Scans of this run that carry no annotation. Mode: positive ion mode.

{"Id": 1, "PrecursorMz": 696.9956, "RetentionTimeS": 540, "masses": [695.460,695.360,694.605,694.419,693.513,693.453,653.494,643.080,623.384,619.414,597.481,575.507,520.251,413.211,331.337,319.130,279.237,233.171], "heights": [38,33,47,32,45,51,33,26,32,27,100,47,27,28,32,37,37,53]}

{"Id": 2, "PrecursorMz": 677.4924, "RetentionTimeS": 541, "masses": [675.470,675.434,675.374,674.524,657.412,639.452,586.878,576.511,510.437,381.160,368.789,358.259,350.776,349.258,341.110,313.277,290.219,233.169], "heights": [94,100,51,46,45,41,40,73,52,59,57,59,42,46,46,40,41,70]}

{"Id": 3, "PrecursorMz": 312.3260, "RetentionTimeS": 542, "masses": [312.329,310.311,256.263,212.113,209.113,205.199], "heights": [100,25,7,8,8,10]}

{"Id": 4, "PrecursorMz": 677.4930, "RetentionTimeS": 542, "masses": [675.500,675.443,675.390,674.550,674.472,576.501,563.493,561.489,536.477,522.910,479.354,368.787,359.782,359.412,342.069,291.212,255.233,233.178], "heights": [59,80,42,31,35,100,47,29,31,28,29,37,32,40,28,34,33,45]}

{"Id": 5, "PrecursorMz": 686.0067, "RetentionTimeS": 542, "masses": [523.903,523.408,514.432,421.242,407.782,391.306,389.257,389.174,377.286,362.250,349.316,332.302,331.296,314.281,291.215,281.010,233.176,175.129], "heights": [22,45,19,25,22,21,24,20,21,20,19,22,51,24,29,21,100,19]}

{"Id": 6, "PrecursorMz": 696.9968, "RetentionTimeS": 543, "masses": [695.457,695.368,694.875,693.458,599.542,599.494,597.486,576.500,575.499,521.419,371.230,364.292,337.287,313.207,272.227,233.179,192.987,184.084], "heights": [100,49,61,65,51,75,96,73,98,59,52,62,61,61,63,82,52,56]}

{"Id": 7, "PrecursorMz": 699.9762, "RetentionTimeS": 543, "masses": [699.976,697.422,696.936,600.494,505.337,421.117,404.088,371.242,359.026,356.083,355.071,305.056,267.112,255.151,239.183,233.172,228.998,223.071], "heights": [100,6,7,7,7,5,8,5,6,4,11,5,5,5,5,9,8,6]}

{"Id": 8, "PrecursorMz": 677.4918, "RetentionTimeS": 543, "masses": [675.474,675.435,674.484,639.391,602.267,564.516,561.479,486.243,449.355,429.343,411.073,359.282,349.272,310.226,309.232,265.225,233.174,207.213], "heights": [100,62,32,27,29,28,50,34,32,29,26,65,75,27,26,28,42,27]}

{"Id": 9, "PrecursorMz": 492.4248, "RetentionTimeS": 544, "masses": [490.299,489.427,477.392,477.365,475.393,407.297,391.306,363.178,307.113,251.233,251.077,251.051,239.114,223.114,221.102,215.131,205.115,193.191], "heights": [25,19,19,15,49,23,72,25,21,16,17,32,100,87,64,19,24,15]}

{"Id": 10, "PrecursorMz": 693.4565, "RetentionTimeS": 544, "masses": [693.455,691.503,691.433,680.468,576.500,575.503,563.378,506.354,505.350,483.368,437.219,393.220,389.247,332.306,331.305,255.200,225.108,211.094], "heights": [100,6,9,3,4,7,5,12,32,9,7,4,4,4,6,3,5,5]}

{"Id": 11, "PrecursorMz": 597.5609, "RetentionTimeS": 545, "masses": [597.563,580.560,562.324,520.321,419.289,359.021,345.280,344.987,340.097,331.306,328.352,313.270,310.313,299.056,279.099,239.210,236.213,229.003], "heights": [100,6,4,4,4,5,23,4,4,5,6,5,10,4,4,4,4,6]}

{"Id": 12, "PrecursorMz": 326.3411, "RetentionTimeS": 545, "masses": [326.338,309.301,257.262,256.264,242.248,210.087,187.084,185.135], "heights": [100,10,22,18,10,11,16,10]}

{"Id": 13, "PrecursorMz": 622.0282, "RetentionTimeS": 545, "masses": [622.030,620.466,619.459,619.097,558.020,540.041,540.002,522.259,455.992,387.318,325.278,309.226,300.091,275.193,267.089,228.999,226.218,221.114], "heights": [100,11,12,11,10,5,9,6,8,5,6,6,6,6,5,6,6,5]}

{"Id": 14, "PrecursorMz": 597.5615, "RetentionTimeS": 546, "masses": [597.564,595.411,595.320,580.555,579.551,453.196,345.280,313.257,301.056,300.062,297.281,286.905,285.005,282.292,256.254,239.093,236.016,179.140], "heights": [100,9,5,5,8,6,10,6,6,6,11,6,8,7,7,9,6,6]}

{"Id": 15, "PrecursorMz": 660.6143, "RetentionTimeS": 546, "masses": [644.584,643.582,625.569,607.375,563.506,502.484,407.305,393.310,392.306,391.305,384.104,365.137,345.324,256.263,251.189,240.244,227.169,169.963], "heights": [28,62,9,9,12,9,19,19,67,100,9,9,9,12,11,9,11,12]}

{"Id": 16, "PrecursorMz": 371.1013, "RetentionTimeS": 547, "masses": [368.420,304.017,303.023,300.060,299.061,287.007,286.012,285.008,284.048,283.034,281.054,269.976,268.978,267.996,266.999,229.000,227.021,225.045], "heights": [7,6,15,8,32,20,22,100,7,6,19,9,36,7,38,6,8,7]}

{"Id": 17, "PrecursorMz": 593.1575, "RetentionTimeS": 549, "masses": [591.452,400.999,357.071,356.065,355.066,344.972,326.965,299.061,287.009,286.012,285.013,269.979,268.978,267.002,240.096,239.100,225.044,221.082], "heights": [34,26,24,24,72,39,24,74,29,30,100,32,57,36,37,24,37,36]}

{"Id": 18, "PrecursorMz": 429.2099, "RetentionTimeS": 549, "masses": [429.214,426.339,411.397,317.083,307.770,260.947,247.012,245.229,241.163,234.968,229.010,221.162,213.012,204.963,201.113,192.994,189.020,173.131], "heights": [40,19,23,100,22,18,33,26,23,19,17,30,19,30,19,17,24,17]}

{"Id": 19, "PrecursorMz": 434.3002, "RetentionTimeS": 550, "masses": [267.090,251.048,249.008,248.993,248.022,247.012,234.979,230.997,230.003,229.003,215.985,214.982,213.008,210.994,197.009,194.996,179.002,164.984], "heights": [11,29,14,11,16,66,8,10,19,100,15,31,61,11,22,16,49,9]}

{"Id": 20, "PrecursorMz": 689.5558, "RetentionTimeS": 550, "masses": [687.497,687.421,576.504,575.506,525.396,524.404,523.412,431.081,403.233,355.069,349.310,332.311,331.302,313.290,281.005,264.987,255.161,239.236], "heights": [31,14,25,57,17,21,49,14,21,18,16,28,100,26,14,14,13,14]}

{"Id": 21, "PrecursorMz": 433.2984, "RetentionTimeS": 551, "masses": [267.090,251.043,249.002,248.013,247.012,232.998,231.020,230.983,230.003,229.002,215.986,214.985,214.006,213.008,197.013,194.995,179.003,164.987], "heights": [18,24,8,23,100,9,14,13,25,79,10,26,16,41,27,27,19,15]}

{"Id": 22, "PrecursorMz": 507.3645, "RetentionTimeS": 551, "masses": [507.369,505.511,474.458,473.367,447.336,406.297,400.990,393.169,381.803,341.113,327.203,322.343,313.282,310.226,301.280,241.118,219.061,195.097], "heights": [100,15,10,18,11,14,11,12,12,18,11,13,26,10,12,11,10,10]}

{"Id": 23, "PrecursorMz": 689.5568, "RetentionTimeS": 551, "masses": [687.485,673.554,671.615,589.514,577.492,576.503,575.509,524.412,523.906,523.413,522.914,403.227,332.307,331.302,299.061,281.193,281.013,267.003], "heights": [30,14,14,20,24,28,69,32,28,25,14,14,29,100,22,14,18,27]}

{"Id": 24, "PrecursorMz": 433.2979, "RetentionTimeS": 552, "masses": [433.303,267.091,251.047,248.991,248.012,247.012,233.998,232.996,230.997,230.000,229.001,214.985,214.010,213.008,210.990,197.012,194.996,179.003], "heights": [9,28,17,8,17,72,9,12,11,20,100,25,10,57,13,18,27,17]}

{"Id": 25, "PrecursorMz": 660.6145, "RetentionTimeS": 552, "masses": [658.468,657.458,646.598,645.587,644.597,643.580,643.467,632.923,625.572,407.310,397.078,393.331,392.311,391.309,324.220,313.301,311.183,282.280], "heights": [16,18,9,18,38,35,10,13,11,11,8,9,58,100,12,9,10,11]}

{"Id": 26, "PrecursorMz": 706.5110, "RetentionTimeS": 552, "masses": [704.495,704.441,703.535,605.479,592.476,563.502,523.398,505.305,430.081,366.767,358.084,355.069,349.316,331.303,307.188,285.009,267.000,198.091], "heights": [67,44,76,43,41,95,37,40,47,38,43,52,46,97,57,44,100,37]}

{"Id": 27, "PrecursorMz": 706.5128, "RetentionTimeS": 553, "masses": [704.555,704.495,611.496,603.233,564.505,563.498,524.408,504.281,467.360,456.804,335.206,331.307,313.286,283.280,267.005,233.175,223.103,195.067], "heights": [50,77,65,48,54,69,57,41,49,43,40,99,51,50,100,64,51,44]}

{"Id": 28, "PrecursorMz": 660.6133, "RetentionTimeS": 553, "masses": [658.468,657.478,644.588,643.576,563.513,549.484,521.247,465.344,419.207,392.304,391.309,376.378,373.288,343.246,257.229,236.217,228.134,219.210], "heights": [24,25,55,37,20,20,18,14,15,33,100,16,21,14,17,14,15,17]}

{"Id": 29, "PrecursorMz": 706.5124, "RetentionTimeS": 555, "masses": [703.500,591.508,590.513,589.553,589.508,564.504,563.506,549.490,430.109,378.268,360.317,356.069,350.266,291.222,241.145,233.178,223.059,195.064], "heights": [83,49,63,69,60,78,100,72,49,57,66,63,63,50,53,54,55,51]}

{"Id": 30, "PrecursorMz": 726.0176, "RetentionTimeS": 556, "masses": [621.416,505.329,487.316,465.347,429.296,407.300,391.352,389.318,385.372,349.256,338.339,331.200,313.198,291.218,235.178,233.174,215.144,186.125], "heights": [22,18,19,16,21,17,18,18,18,24,16,17,17,59,22,100,20,54]}

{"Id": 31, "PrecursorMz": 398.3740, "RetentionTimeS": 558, "masses": [380.334,379.313,348.907,338.335,303.306,296.329,282.280,268.264,240.270,240.239,237.223,233.218,226.214,218.056,211.200,198.189,191.183,181.158], "heights": [25,38,28,100,100,21,30,49,21,31,57,33,21,24,26,42,33,44]}

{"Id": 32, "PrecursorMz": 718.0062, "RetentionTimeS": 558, "masses": [623.439,603.405,577.524,576.516,575.502,464.142,441.185,429.283,425.312,407.294,389.248,371.248,349.139,313.189,291.217,255.154,233.176,215.151], "heights": [40,27,42,36,100,23,21,20,22,22,27,28,22,24,43,31,83,20]}

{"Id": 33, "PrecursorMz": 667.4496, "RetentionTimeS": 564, "masses": [665.591,665.448,664.443,663.452,571.466,553.285,550.492,549.488,524.474,413.276,366.299,361.033,339.288,266.061,261.174,242.883,235.247,200.116], "heights": [22,43,100,21,55,20,40,46,23,23,22,20,20,21,36,22,21,23]}

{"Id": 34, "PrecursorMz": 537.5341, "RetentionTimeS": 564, "masses": [535.330,418.990,317.089,299.305,299.136,299.061,283.281,282.279,282.051,281.293,281.053,254.240,230.980,225.044,224.066,223.065,214.988,177.131], "heights": [7,8,6,12,6,33,20,100,7,32,18,6,6,27,7,7,7,6]}

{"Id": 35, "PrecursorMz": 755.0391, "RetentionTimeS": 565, "masses": [733.517,712.966,711.962,709.481,677.441,617.522,615.223,575.508,564.525,483.365,426.346,413.262,407.300,353.301,299.111,256.154,233.171,197.116], "heights": [42,46,66,41,59,61,43,94,52,42,41,49,100,49,43,54,64,75]}

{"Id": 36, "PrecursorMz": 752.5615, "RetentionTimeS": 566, "masses": [737.476,711.942,621.421,603.397,576.503,575.504,569.468,563.499,521.383,505.346,466.389,389.242,365.134,349.255,291.215,233.174,186.121,177.159], "heights": [43,35,41,45,33,43,32,45,33,58,32,47,32,39,57,100,41,32]}

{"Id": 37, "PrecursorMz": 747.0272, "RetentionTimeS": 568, "masses": [719.483,656.506,606.552,605.548,604.531,603.542,603.395,587.498,575.512,488.322,407.303,389.253,349.260,301.058,291.219,241.125,233.173,225.229], "heights": [30,19,42,31,14,18,15,16,31,15,16,25,19,15,24,17,100,16]}

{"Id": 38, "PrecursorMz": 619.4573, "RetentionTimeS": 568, "masses": [619.449,617.434,617.382,604.494,603.396,527.365,523.475,521.425,505.387,487.327,429.277,412.186,331.245,327.295,323.225,305.173,251.180,233.174], "heights": [100,94,59,41,39,31,33,30,34,53,35,29,33,32,44,30,31,47]}

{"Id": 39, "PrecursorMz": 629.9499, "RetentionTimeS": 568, "masses": [487.316,473.314,447.299,436.326,429.292,373.094,371.237,370.160,364.034,357.067,356.067,355.068,353.213,299.058,251.203,223.068,215.160,195.099], "heights": [25,25,24,27,33,36,40,25,32,55,61,100,28,30,42,24,42,25]}

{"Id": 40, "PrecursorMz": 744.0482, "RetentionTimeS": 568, "masses": [741.571,719.465,679.462,605.546,604.548,603.539,603.409,601.521,600.504,599.508,487.324,434.297,349.257,313.204,299.063,291.219,251.195,233.175], "heights": [10,9,13,34,13,28,16,25,14,19,10,17,39,19,12,22,11,100]}

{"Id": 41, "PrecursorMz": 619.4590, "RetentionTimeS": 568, "masses": [617.429,601.489,539.991,429.272,416.434,380.252,359.135,353.989,321.079,317.184,313.203,308.145,301.076,281.101,241.204,233.175,219.214,215.163], "heights": [100,70,26,26,26,38,31,29,28,31,26,24,24,32,33,23,24,66]}

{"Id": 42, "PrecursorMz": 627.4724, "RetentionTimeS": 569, "masses": [610.445,428.147,412.233,388.856,372.098,371.101,359.031,357.073,356.072,355.073,353.229,329.221,325.273,312.134,263.159,225.046,223.067,215.164], "heights": [50,40,42,43,42,65,65,45,87,100,69,69,85,49,47,67,67,42]}

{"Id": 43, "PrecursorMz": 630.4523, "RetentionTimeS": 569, "masses": [535.473,484.250,371.100,359.034,357.069,355.073,353.277,319.195,305.169,299.064,298.065,268.301,239.109,224.065,223.065,215.167,201.163,197.110], "heights": [37,36,58,59,31,100,34,33,34,78,31,31,36,38,45,47,32,31]}

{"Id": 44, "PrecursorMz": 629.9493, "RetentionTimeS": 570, "masses": [627.428,583.717,429.093,373.081,371.099,359.033,358.064,357.069,356.071,355.072,325.273,302.176,300.060,299.063,298.085,233.177,227.129,223.059], "heights": [31,29,40,44,58,33,53,44,100,99,29,28,36,70,28,42,35,31]}

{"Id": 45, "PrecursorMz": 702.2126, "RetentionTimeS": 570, "masses": [699.957,698.943,698.447,589.518,564.502,563.501,371.100,359.030,357.065,356.068,355.069,341.023,325.267,300.064,299.057,285.009,225.046,223.064], "heights": [24,41,29,16,13,18,17,100,26,17,54,23,13,14,26,28,29,42]}

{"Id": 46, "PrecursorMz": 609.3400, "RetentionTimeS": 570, "masses": [609.337,607.343,607.321,492.449,433.307,420.102,370.179,344.993,333.275,328.094,311.252,309.204,277.034,267.087,248.255,225.053,203.144,187.145], "heights": [100,9,9,5,14,5,6,6,7,6,5,7,5,6,6,6,5,6]}

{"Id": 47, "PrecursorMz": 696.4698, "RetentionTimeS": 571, "masses": [696.476,694.618,694.452,694.388,694.125,693.609,693.516,693.469,693.110,599.505,598.498,597.486,579.465,575.504,523.472,227.133,225.047,203.127], "heights": [43,20,35,27,20,55,38,26,24,37,45,100,21,52,24,27,18,37]}

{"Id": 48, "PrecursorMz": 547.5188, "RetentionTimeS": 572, "masses": [545.355,530.481,501.238,331.205,313.285,302.148,282.277,269.066,239.097,229.023,227.211,211.189,210.252,210.186,207.216,193.054,190.122,182.182], "heights": [5,4,4,5,4,3,8,3,3,3,13,15,3,100,4,5,3,4]}

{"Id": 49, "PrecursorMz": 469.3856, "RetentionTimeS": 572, "masses": [469.386,451.453,433.298,299.080,297.263,269.090,267.088,249.090,249.004,247.013,239.250,230.002,229.000,214.996,199.010,197.013,179.000,164.988], "heights": [100,7,6,5,6,6,12,5,5,13,5,6,11,10,6,7,8,7]}

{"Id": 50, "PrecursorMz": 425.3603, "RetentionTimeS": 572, "masses": [425.361,423.266,422.344,422.325,384.048,363.253,353.389,353.360,315.162,311.202,299.163,292.920,267.913,266.134,257.138,211.168,203.010,201.173], "heights": [100,3,3,3,4,3,4,4,3,3,5,4,6,3,4,3,3,3]}

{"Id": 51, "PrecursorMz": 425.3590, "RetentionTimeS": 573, "masses": [425.358,423.366,410.363,387.179,380.388,375.953,365.194,352.398,337.141,312.218,284.292,253.985,248.976,245.007,238.997,217.155,211.211,198.090], "heights": [100,4,3,4,4,3,4,4,6,4,3,4,4,3,3,4,3,3]}

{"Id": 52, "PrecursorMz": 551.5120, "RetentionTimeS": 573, "masses": [336.187,324.304,313.295,299.302,299.263,299.062,297.290,297.261,296.256,295.276,282.281,281.294,227.210,213.041,212.147,211.187,210.185,191.105], "heights": [8,9,19,15,9,19,9,16,100,26,81,17,10,9,9,12,15,8]}

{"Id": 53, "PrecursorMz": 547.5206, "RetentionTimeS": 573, "masses": [545.953,530.492,438.109,411.345,399.455,397.896,370.303,296.258,295.273,282.279,281.287,247.008,225.071,211.193,210.206,210.183,193.016,192.172], "heights": [19,17,16,23,16,20,16,50,21,28,16,16,20,20,29,100,16,16]}

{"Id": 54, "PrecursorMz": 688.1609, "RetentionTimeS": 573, "masses": [685.456,576.505,575.500,549.035,418.995,415.034,400.981,359.024,357.066,356.069,355.070,300.059,299.059,285.009,263.234,239.245,225.041,223.063], "heights": [20,20,100,19,64,26,57,32,26,27,43,17,49,21,21,20,35,27]}

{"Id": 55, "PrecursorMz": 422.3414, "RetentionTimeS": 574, "masses": [420.320,402.374,385.346,311.220,310.219,281.250,263.880,240.101,219.219,199.093,198.093], "heights": [5,5,4,39,100,6,4,4,4,11,36]}

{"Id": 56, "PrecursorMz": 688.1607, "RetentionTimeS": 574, "masses": [685.424,589.513,576.509,575.502,550.019,460.956,439.145,418.997,417.030,416.037,415.040,400.987,359.024,355.069,344.990,299.065,225.045,223.064], "heights": [13,11,18,100,17,17,11,38,16,22,29,33,11,41,11,21,11,29]}

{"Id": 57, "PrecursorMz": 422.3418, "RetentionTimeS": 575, "masses": [422.348,398.411,386.337,350.250,338.370,322.145,311.219,310.216,284.984,283.261,268.113,238.964,220.073,207.068,203.179,198.094,193.160,171.119], "heights": [9,5,8,9,6,9,33,100,7,8,6,6,9,10,7,30,5,7]}

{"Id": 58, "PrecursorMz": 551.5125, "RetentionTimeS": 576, "masses": [542.875,381.325,357.316,355.078,324.008,299.299,299.068,296.260,285.007,283.290,283.166,282.329,282.276,281.296,280.274,251.165,213.002,166.020], "heights": [19,20,18,15,16,37,23,100,26,26,16,15,83,38,23,19,16,15]}

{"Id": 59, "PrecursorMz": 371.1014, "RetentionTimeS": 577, "masses": [368.441,350.343,324.982,311.329,309.796,303.019,299.061,286.012,285.009,283.033,269.986,268.980,266.995,252.986,250.135,227.028,225.042,212.973], "heights": [28,16,16,16,16,24,57,32,100,16,21,57,28,18,21,23,51,17]}

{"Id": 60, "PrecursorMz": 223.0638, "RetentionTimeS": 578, "masses": [210.003,209.019,207.033,206.190,180.070], "heights": [47,13,100,9,28]}

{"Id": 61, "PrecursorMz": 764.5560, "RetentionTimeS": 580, "masses": [708.161,575.500,491.058,490.054,489.060,476.004,431.080,429.083,416.031,415.036,371.100,359.028,355.071,341.022,299.061,233.174,227.026,184.077], "heights": [40,24,40,23,33,46,23,35,25,51,43,28,91,33,47,100,22,26]}

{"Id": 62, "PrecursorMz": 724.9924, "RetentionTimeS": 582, "masses": [627.466,585.402,563.502,550.478,549.264,534.436,524.472,443.206,442.298,429.376,415.264,355.074,294.213,282.177,261.173,233.172,214.177,203.126], "heights": [100,56,91,68,51,49,55,45,80,43,50,47,74,59,50,50,46,43]}

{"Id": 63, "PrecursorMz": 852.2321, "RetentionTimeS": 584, "masses": [809.008,808.001,431.096,429.088,373.086,372.105,371.102,359.031,357.071,356.071,355.069,301.062,300.061,299.064,285.009,281.053,225.045,223.062], "heights": [19,100,11,34,8,7,8,14,15,18,82,7,15,29,8,11,18,34]}

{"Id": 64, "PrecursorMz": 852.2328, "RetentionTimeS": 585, "masses": [809.010,807.996,431.089,430.086,429.090,373.080,371.098,360.031,359.029,357.071,356.069,355.068,341.016,300.059,299.063,281.050,226.043,223.064], "heights": [20,92,7,13,25,11,16,12,23,19,24,100,9,6,35,11,6,29]}

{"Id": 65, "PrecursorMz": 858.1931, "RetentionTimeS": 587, "masses": [858.183,442.299,441.296,433.080,432.079,431.091,429.088,360.048,359.066,359.030,358.068,357.060,356.073,355.068,287.006,241.134,225.046,224.077], "heights": [100,17,32,19,12,21,33,14,14,18,17,35,11,51,15,11,15,12]}

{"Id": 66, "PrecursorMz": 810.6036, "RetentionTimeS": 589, "masses": [808.562,807.659,795.543,766.973,751.528,677.444,674.270,495.397,407.297,382.263,349.262,314.209,291.219,283.131,235.209,233.177,231.151,215.160], "heights": [15,12,20,13,11,13,14,14,28,13,21,18,74,12,12,100,14,12]}

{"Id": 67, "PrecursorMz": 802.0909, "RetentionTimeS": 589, "masses": [732.474,691.051,679.466,637.380,621.395,561.149,537.328,504.237,470.161,465.408,424.322,407.294,389.248,291.220,287.181,233.177,217.182,184.071], "heights": [13,16,16,19,18,16,13,17,15,13,16,18,14,32,13,100,13,17]}

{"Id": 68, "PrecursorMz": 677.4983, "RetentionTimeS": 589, "masses": [675.522,675.447,660.475,577.492,576.505,565.514,564.504,563.501,535.462,469.423,432.071,341.358,340.350,314.291,310.299,282.164,251.238,174.080], "heights": [27,25,22,19,34,26,52,100,16,22,17,38,57,19,21,15,18,19]}

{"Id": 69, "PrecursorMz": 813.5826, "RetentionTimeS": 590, "masses": [795.547,679.465,621.421,606.487,487.322,447.284,429.282,423.196,407.306,372.245,371.245,355.077,349.260,337.107,291.222,234.177,233.177,186.122], "heights": [12,22,13,12,19,19,21,14,19,17,20,13,15,21,41,16,100,20]}

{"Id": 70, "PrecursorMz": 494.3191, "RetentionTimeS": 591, "masses": [492.345,421.234,391.305,384.179,383.184,366.176,365.169,327.115,318.795,311.109,310.109,309.105,271.055,253.099,253.043,239.114,223.062,188.024], "heights": [4,7,7,5,5,17,60,17,3,3,26,100,4,3,95,10,4,3]}

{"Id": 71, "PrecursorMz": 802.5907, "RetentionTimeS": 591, "masses": [800.549,679.460,672.490,589.517,482.375,465.345,425.305,408.305,407.299,389.246,349.261,313.203,299.060,292.225,291.226,234.178,233.177,175.129], "heights": [20,35,27,26,24,43,25,22,24,34,50,24,38,25,65,29,100,38]}

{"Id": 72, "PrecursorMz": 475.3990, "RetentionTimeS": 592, "masses": [473.303,392.307,391.309,389.299,365.206,363.176,332.311,327.119,316.307,309.104,303.228,271.054,254.046,253.045,240.105,239.108,223.118,221.106], "heights": [12,25,20,11,15,13,11,11,12,100,11,11,14,99,12,57,23,19]}

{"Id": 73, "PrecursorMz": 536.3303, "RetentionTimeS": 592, "masses": [534.490,534.431,419.233,383.174,366.168,365.168,327.120,310.111,309.105,303.027,299.899,299.305,285.010,283.280,282.280,253.042,225.041,214.986], "heights": [6,7,6,10,26,94,12,11,100,7,6,17,6,13,15,74,6,6]}

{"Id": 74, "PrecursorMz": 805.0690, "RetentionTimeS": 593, "masses": [661.496,603.533,575.497,487.320,485.357,465.341,447.290,425.320,349.257,331.203,292.217,291.225,277.162,251.182,234.178,233.173,186.123,184.071], "heights": [13,11,16,18,11,11,16,12,15,13,11,27,13,17,18,100,11,11]}

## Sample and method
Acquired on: maXis
Method: C18 reversed phase, ESI, maXis Q-TOF
Run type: blank
Project: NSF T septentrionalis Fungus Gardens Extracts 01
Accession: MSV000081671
